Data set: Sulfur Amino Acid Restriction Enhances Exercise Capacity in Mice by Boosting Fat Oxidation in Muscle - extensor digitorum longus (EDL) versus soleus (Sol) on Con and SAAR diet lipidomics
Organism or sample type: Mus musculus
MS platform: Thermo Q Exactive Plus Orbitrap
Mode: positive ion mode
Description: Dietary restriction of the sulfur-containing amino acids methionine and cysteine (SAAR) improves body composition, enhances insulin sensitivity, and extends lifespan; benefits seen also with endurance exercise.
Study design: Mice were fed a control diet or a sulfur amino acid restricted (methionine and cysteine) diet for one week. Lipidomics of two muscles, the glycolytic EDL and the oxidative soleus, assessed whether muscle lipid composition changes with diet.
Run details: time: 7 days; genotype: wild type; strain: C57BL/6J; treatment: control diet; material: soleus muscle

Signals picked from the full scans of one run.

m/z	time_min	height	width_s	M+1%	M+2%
403.232	8.32	6.7e7	10	23	2
329.159	8.32	2.0e7	10	16	1
425.215	8.32	1.1e7	10	18	-
361.221	8.32	1.0e7	10	19	-
502.336	8.32	6.6e6	10	29	5
448.289	8.32	5.0e6	10	27	-
490.337	8.32	4.2e6	10	24	-
476.321	8.32	4.1e6	10	25	8
273.096	8.32	3.5e6	10	14	-
729.453	8.32	3.4e6	8	39	11
309.278	8.34	3.3e6	14	21	-
496.339	8.36	1.8e8	10	27	4
518.321	8.36	1.4e7	10	27	3
500.372	8.36	4.7e6	10	36	-
414.357	8.39	5.8e6	10	23	4
468.389	8.39	4.3e6	10	26	100
311.294	8.41	3.3e7	10	20	2
476.373	8.41	9.5e6	10	28	5
331.190	8.46	3.5e6	8	23	-
452.373	8.48	5.0e7	10	28	5
454.292	8.48	4.1e6	10	21	-
424.362	8.50	3.7e6	10	20	-
522.355	8.55	2.4e7	11	30	4
381.335	8.55	1.2e7	11	27	3
255.210	8.55	9.1e6	10	21	-
323.197	8.55	3.3e6	15	22	-
341.304	8.60	6.3e6	32	24	-
440.373	8.60	3.3e6	11	25	-
301.216	8.62	2.4e7	15	22	2
307.262	8.62	1.8e7	21	-	-
289.252	8.62	1.4e7	18	23	2
308.266	8.69	3.8e6	21	-	-
321.240	8.71	4.1e6	28	16	7
428.373	8.78	1.1e8	10	28	4
281.189	8.78	4.5e6	8	22	-
287.236	8.85	5.4e7	10	22	2
327.229	8.85	9.7e6	10	20	1
269.226	8.85	8.7e6	10	21	2
351.206	8.88	6.8e6	8	23	-
323.175	8.90	4.1e6	8	22	-
506.280	8.90	3.3e6	10	31	5
454.389	8.97	6.0e7	10	31	5
273.221	8.97	5.8e6	16	24	-
257.226	9.14	4.0e6	13	20	-
303.231	9.16	1.6e7	16	21	2
546.352	9.18	9.0e6	8	28	5
351.325	9.18	4.9e6	10	25	-
524.371	9.21	9.9e7	8	30	5
442.388	9.21	3.5e6	20	26	-
353.340	9.30	3.6e7	10	25	3
269.099	9.32	4.9e6	10	19	4
482.324	9.35	5.4e6	10	26	-
717.613	9.35	4.4e6	13	48	11
423.382	9.40	7.3e6	13	28	4
285.221	9.49	1.6e7	13	21	2
304.227	9.49	1.1e7	10	22	2
674.462	9.49	3.6e6	10	42	10
287.200	9.49	3.6e6	10	22	-
309.182	9.51	1.1e7	10	21	-
256.263	9.51	4.5e6	10	15	-
313.216	9.56	1.8e7	10	23	2
335.198	9.56	4.2e6	8	23	-
305.247	9.61	9.9e6	19	20	2
353.341	9.65	3.7e6	11	23	-
287.236	9.67	1.3e7	21	22	2
456.404	9.70	9.6e6	10	31	4
255.210	9.70	3.9e6	17	20	-
259.242	9.79	5.8e6	10	20	-
273.221	9.84	5.9e6	15	19	-
320.258	9.84	4.8e6	17	20	-
482.420	9.86	4.0e6	10	33	4
271.205	9.93	4.0e6	11	21	-
325.213	9.98	5.6e6	14	22	-
739.702	9.98	3.7e6	8	52	14
681.650	10.00	9.0e7	10	47	11
704.630	10.00	8.1e6	15	21	3
768.754	10.00	4.8e6	8	54	12
780.754	10.00	4.0e6	10	49	-
326.304	10.05	4.0e6	10	21	-
800.722	10.07	1.6e7	15	53	-
746.675	10.07	8.8e6	17	-	-
774.707	10.07	6.1e6	15	54	15
701.618	10.09	2.7e8	14	50	16
723.599	10.09	4.4e7	14	51	12
759.670	10.09	7.4e6	17	48	12
265.252	10.14	6.6e6	11	19	-
747.679	10.14	4.6e6	18	24	5
802.738	10.14	3.9e6	17	60	17
788.722	10.16	1.2e7	17	56	14
404.294	10.16	3.8e6	10	31	-
533.279	10.16	3.7e6	8	38	8
393.372	10.21	4.1e6	11	24	-
395.387	10.28	2.6e7	10	28	3
459.265	10.28	5.0e6	10	29	3
412.414	10.28	4.6e6	8	29	-
332.294	10.30	3.2e6	8	26	-
275.236	10.32	3.6e6	24	22	-
365.221	10.37	1.5e7	8	23	2
364.214	10.37	3.7e6	11	-	-
465.429	10.37	3.6e6	14	32	5
284.294	10.58	5.2e6	10	20	-
425.289	10.58	3.8e6	10	23	5
774.514	10.63	3.9e6	10	48	13
729.649	10.68	5.1e6	13	52	13
341.304	10.81	5.6e6	10	22	-
359.315	10.81	5.4e6	10	21	-
310.310	10.84	5.8e6	11	21	-
790.559	10.84	3.5e6	15	45	-
381.297	10.86	1.2e7	8	22	4
474.313	10.86	1.2e7	10	32	5
332.292	10.86	6.3e6	7	22	-
723.600	10.88	3.3e7	10	48	12
401.340	10.88	6.8e6	10	26	-
496.295	10.88	4.9e6	8	31	-
423.323	10.88	3.8e6	8	20	-
344.115	10.93	2.0e7	10	19	33
366.097	10.93	9.3e6	7	17	33
271.241	10.93	3.8e6	11	22	-
838.558	10.98	5.4e6	13	48	13
529.344	11.14	6.9e6	8	34	5
354.336	11.16	9.5e6	10	23	-
338.341	11.26	1.3e7	8	23	2
435.419	11.28	3.4e6	11	31	-
360.325	11.37	3.6e7	10	26	3
437.434	11.37	1.7e7	10	33	5
454.461	11.37	7.6e6	10	31	5
447.430	11.37	3.8e6	10	31	20
391.284	11.47	9.2e7	11	27	4
413.265	11.47	1.2e7	11	24	3
803.542	11.47	7.5e6	8	54	14
279.158	11.47	5.5e6	11	18	-
436.341	11.47	5.5e6	11	25	3
490.388	11.49	1.0e7	11	32	6
478.388	11.49	8.6e6	11	33	5
464.373	11.49	4.8e6	11	29	5
798.587	11.49	3.3e6	8	55	14
371.315	11.56	9.4e6	10	23	2
379.237	11.61	9.5e6	10	25	2
338.186	11.68	7.2e6	10	22	2
390.278	11.87	4.1e6	11	-	-
338.341	11.89	1.5e8	10	24	3
675.675	11.89	2.2e7	8	48	11
439.250	11.89	6.0e6	11	20	10
321.314	11.89	4.2e6	10	21	-
642.629	11.98	3.6e6	10	39	9
697.658	12.01	4.4e6	7	46	12
331.157	12.01	4.1e6	8	11	9
360.323	12.03	8.6e7	10	23	2
866.590	12.03	5.5e6	10	54	14
723.600	12.05	4.4e7	10	48	12
413.265	12.05	8.9e6	10	27	3
888.572	12.05	3.6e6	8	52	13
553.262	12.05	3.3e6	8	27	11
704.634	12.08	3.4e6	10	20	-
637.624	12.21	4.5e6	11	46	10
657.592	12.33	2.6e7	11	47	10
679.574	12.33	5.9e6	8	47	10
537.878	12.33	5.7e6	17	17	3
419.315	12.33	3.5e6	28	27	-
366.372	12.35	1.6e7	8	26	3
597.936	12.35	4.2e6	17	21	4
388.356	12.45	5.4e7	10	29	3
475.462	12.45	9.8e6	10	35	-
479.481	12.45	8.8e6	11	38	6
496.508	12.45	7.3e6	11	35	5
701.560	12.45	5.9e6	13	40	10
461.446	12.45	3.7e6	10	28	-
487.461	12.45	3.6e6	10	33	5
775.707	12.45	3.4e6	8	46	16
704.521	12.59	1.0e7	13	41	10
802.537	12.61	6.1e6	11	49	13
934.639	12.64	5.3e6	10	61	19
689.558	12.64	5.2e6	11	41	9
683.608	12.68	5.7e6	17	48	-
800.723	12.71	3.5e6	29	52	-
522.597	12.73	9.7e6	10	39	8
719.569	12.73	8.5e6	10	44	9
766.558	12.75	8.2e6	10	48	11
577.518	12.75	6.0e6	10	44	9
698.454	12.75	3.7e6	10	45	11
788.723	12.80	3.7e6	56	-	-
340.356	12.82	3.6e6	10	23	-
928.590	12.85	3.5e6	10	54	18
778.537	12.89	1.2e8	11	50	-
730.537	12.89	4.0e7	15	45	11
904.589	12.89	6.9e6	10	55	17
800.518	12.89	5.4e6	11	51	-
852.552	12.89	3.6e6	10	51	16
828.552	12.94	1.6e7	14	54	15
754.537	12.94	1.2e7	10	45	11
696.474	12.96	3.5e6	10	45	12
712.468	12.99	1.3e7	8	48	11
429.372	13.01	9.2e6	8	32	5
836.542	13.03	1.7e7	11	53	15
665.654	13.10	2.5e7	12	48	11
703.574	13.12	1.9e8	10	43	10
725.555	13.12	5.2e6	14	43	9
804.552	13.15	1.9e8	12	51	14
695.442	13.15	5.7e6	11	44	12
826.533	13.19	1.0e7	14	52	8
685.623	13.22	1.2e8	11	49	13
756.552	13.22	6.4e7	19	48	12
707.603	13.22	1.1e7	11	49	11
772.727	13.22	5.9e6	11	58	14
667.611	13.22	5.7e6	11	46	15
702.648	13.22	4.7e6	11	51	12
786.505	13.22	4.1e6	14	49	14
531.407	13.26	1.5e7	11	36	6
784.727	13.26	3.7e6	12	55	-
706.536	13.29	1.1e8	10	44	10
728.518	13.29	6.7e6	10	37	-
421.284	13.31	1.5e7	8	30	3
878.567	13.33	2.9e7	8	56	17
780.552	13.35	5.9e7	10	49	-
792.552	13.35	2.6e7	8	52	13
762.505	13.35	2.2e7	8	48	12
854.567	13.38	2.8e7	10	55	16
744.552	13.38	6.6e6	10	44	14
729.589	13.40	3.3e6	12	45	11
830.569	13.42	4.2e8	11	52	15
852.548	13.42	1.1e7	12	52	-
705.589	13.47	1.1e7	11	43	8
782.567	13.49	7.2e7	12	49	13
390.335	13.52	2.3e7	11	24	3
732.553	13.56	2.4e8	13	46	11
550.627	13.56	4.4e7	11	42	7
754.534	13.59	9.5e6	11	43	-
836.520	13.59	3.2e6	10	55	-
818.568	13.61	1.7e7	11	51	13
880.583	13.61	5.6e6	10	57	18
717.590	13.61	4.8e6	10	47	10
770.568	13.63	5.0e6	10	54	12
812.521	13.63	3.9e6	10	43	15
794.568	13.66	4.6e6	11	48	13
703.624	13.66	4.2e6	14	15	-
788.521	13.68	1.1e8	8	51	14
833.586	13.68	1.0e7	8	30	5
632.275	13.68	6.9e6	7	27	4
810.502	13.68	3.7e6	7	46	-
720.553	13.70	1.1e7	7	42	10
385.345	13.70	9.3e6	7	29	4
740.521	13.70	6.1e6	7	46	10
856.583	13.73	1.1e7	8	54	15
764.521	13.73	3.5e6	8	47	15
828.548	13.75	1.1e7	18	50	-
806.569	13.79	1.3e9	14	51	-
810.576	13.82	4.1e6	12	18	-
758.568	13.86	3.4e8	14	46	12
782.568	13.89	2.3e8	11	48	-
785.577	13.89	5.7e6	7	-	-
983.873	13.96	1.5e7	12	68	24
746.568	13.98	9.6e6	11	49	11
854.565	13.98	3.9e6	8	49	-
832.583	14.00	3.0e8	10	53	15
784.583	14.02	1.6e8	17	48	13
808.582	14.07	2.3e8	12	51	14
764.521	14.09	2.2e8	11	49	13
731.605	14.09	6.4e7	10	45	11
740.521	14.12	1.4e7	10	47	10
716.521	14.12	1.3e7	10	42	11
641.302	14.12	4.4e6	8	24	3
454.107	14.14	6.4e6	10	23	60
772.526	14.16	1.0e7	10	43	12
734.569	14.19	3.6e8	11	44	11
756.550	14.19	4.9e6	11	40	-
790.541	14.23	1.7e8	11	50	14
790.568	14.26	1.4e8	10	54	-
820.583	14.26	5.2e7	10	53	14
535.435	14.26	1.3e7	8	38	6
858.599	14.26	8.0e6	10	54	15
742.537	14.28	1.2e7	11	45	12
772.583	14.28	1.1e7	11	47	13
767.540	14.30	9.0e6	10	23	5
796.583	14.30	7.6e6	11	46	12
766.571	14.32	1.7e7	10	48	12
742.573	14.32	1.3e7	10	46	-
840.551	14.32	3.2e6	11	60	27
792.586	14.35	6.0e7	19	46	-
429.372	14.35	3.2e6	22	33	4
760.585	14.39	6.8e8	11	47	12
782.565	14.42	1.2e7	14	47	-
744.591	14.42	5.3e6	12	45	13
816.588	14.46	1.1e7	11	56	-
768.587	14.46	5.9e6	12	49	12
792.552	14.46	4.0e6	10	-	-
816.552	14.49	3.2e6	11	55	15
778.536	14.51	1.9e7	11	49	12
818.604	14.51	1.2e7	8	48	14
519.440	14.51	7.6e6	10	38	6
822.599	14.51	3.9e6	12	57	16
748.527	14.53	2.1e8	10	47	12
770.507	14.53	3.9e6	10	48	-
745.622	14.53	3.8e6	8	45	11
580.602	14.53	3.8e6	8	39	8
660.307	14.56	1.3e8	7	29	5
418.367	14.56	7.0e7	8	30	4
677.333	14.56	4.2e7	7	32	5
701.618	14.56	2.9e7	11	48	12
682.289	14.56	1.9e7	7	29	4
685.623	14.56	1.3e7	11	49	11
720.364	14.56	6.1e6	7	30	-
391.283	14.56	5.9e6	10	24	3
681.649	14.56	5.0e6	42	50	11
338.341	14.56	4.1e6	10	23	-
860.614	14.56	3.9e6	8	58	16
724.526	14.58	2.6e7	7	48	11
794.603	14.58	1.9e7	7	52	14
700.526	14.58	7.2e6	7	45	9
718.537	14.60	1.1e7	7	41	8
748.582	14.60	4.6e6	6	48	12
856.579	14.62	1.2e7	15	53	16
834.601	14.67	1.3e9	12	52	16
838.608	14.67	5.0e6	12	16	-
718.573	14.67	4.6e6	12	42	-
774.542	14.72	2.3e7	12	53	11
786.600	14.74	2.7e8	12	50	13
810.600	14.76	2.3e8	12	51	15
720.589	14.76	5.6e6	12	46	10
750.542	14.79	1.9e7	10	47	11
726.542	14.81	4.0e6	10	43	12
860.614	14.83	1.4e7	10	57	-
774.600	14.83	9.0e6	10	50	11
752.559	14.83	3.7e6	6	58	18
744.589	14.88	4.0e6	12	48	-
651.534	14.90	3.3e6	14	49	15
792.554	14.95	4.6e8	14	50	14
746.605	14.95	2.1e7	11	45	11
463.331	14.95	1.8e7	10	32	5
607.390	14.95	5.1e6	10	41	8
759.637	14.97	2.7e7	10	48	12
744.553	14.99	2.3e7	12	47	11
768.553	15.02	6.6e7	11	49	13
669.333	15.02	1.2e7	11	29	4
812.614	15.04	9.4e7	10	52	14
818.568	15.04	5.8e6	11	48	12
762.600	15.06	8.9e7	10	47	12
537.535	15.06	5.5e6	11	39	7
796.619	15.06	4.0e6	10	54	15
848.614	15.11	5.4e7	11	56	16
818.604	15.11	1.4e7	10	52	-
582.508	15.11	3.8e6	12	38	7
837.617	15.13	7.4e7	10	-	-
702.542	15.13	1.9e7	10	43	5
800.614	15.16	1.1e7	10	51	14
824.615	15.16	6.8e6	10	49	14
563.466	15.18	1.9e7	11	40	7
785.653	15.18	8.2e6	18	51	13
820.620	15.20	1.1e7	12	56	12
862.630	15.22	2.5e7	12	59	-
788.616	15.25	2.9e8	11	49	14
770.569	15.25	9.5e6	8	49	12
728.558	15.27	1.6e7	17	44	11
720.553	15.27	4.0e6	10	41	10
806.567	15.29	2.3e7	11	53	14
811.667	15.32	4.7e7	11	53	14
776.559	15.36	1.1e8	11	51	-
838.630	15.36	6.0e7	10	54	15
794.567	15.36	4.8e7	11	49	14
608.524	15.36	1.3e7	13	42	8
773.653	15.39	1.2e7	8	49	11
547.471	15.39	1.2e7	8	38	7
564.498	15.39	6.1e6	8	37	7
831.694	15.39	3.3e6	10	50	16
752.558	15.41	1.9e7	11	49	11
799.667	15.43	1.2e7	17	51	12
814.631	15.46	3.8e7	13	51	14
746.569	15.46	1.6e7	11	46	11
684.202	15.46	3.7e6	10	58	35
391.283	15.48	4.7e6	39	-	-
566.550	15.50	1.7e7	10	39	8
548.539	15.50	8.9e6	10	38	7
338.341	15.50	4.2e6	25	25	-
983.873	15.50	4.1e6	40	68	25
627.451	15.50	4.0e6	8	45	11
962.764	15.50	3.4e6	14	63	23
682.540	15.53	5.4e6	8	46	11
864.643	15.53	4.4e6	18	-	-
701.618	15.55	4.5e7	36	49	-
778.571	15.55	2.7e7	19	50	-
685.623	15.55	1.5e7	37	49	12
796.584	15.55	1.3e7	10	49	13
681.649	15.55	8.1e6	37	44	10
788.722	15.55	3.9e6	13	55	14
748.621	15.57	5.9e6	10	46	-
634.540	15.60	2.1e7	7	45	9
802.630	15.62	7.9e6	10	51	11
780.584	15.62	3.9e6	14	56	16
772.583	15.62	3.6e6	10	37	13
763.560	15.64	9.1e6	24	-	-
760.524	15.64	8.2e6	24	26	-
584.524	15.64	6.2e6	11	37	9
753.540	15.64	4.1e6	18	-	-
774.540	15.64	3.5e6	24	27	-
708.510	15.66	1.8e7	19	-	-
820.583	15.66	7.0e6	11	59	-
745.506	15.69	1.2e7	19	-	-
663.454	15.71	1.5e9	15	46	11
750.557	15.71	3.6e8	18	51	14
680.478	15.71	2.5e8	15	48	11
764.572	15.71	2.5e8	17	53	15
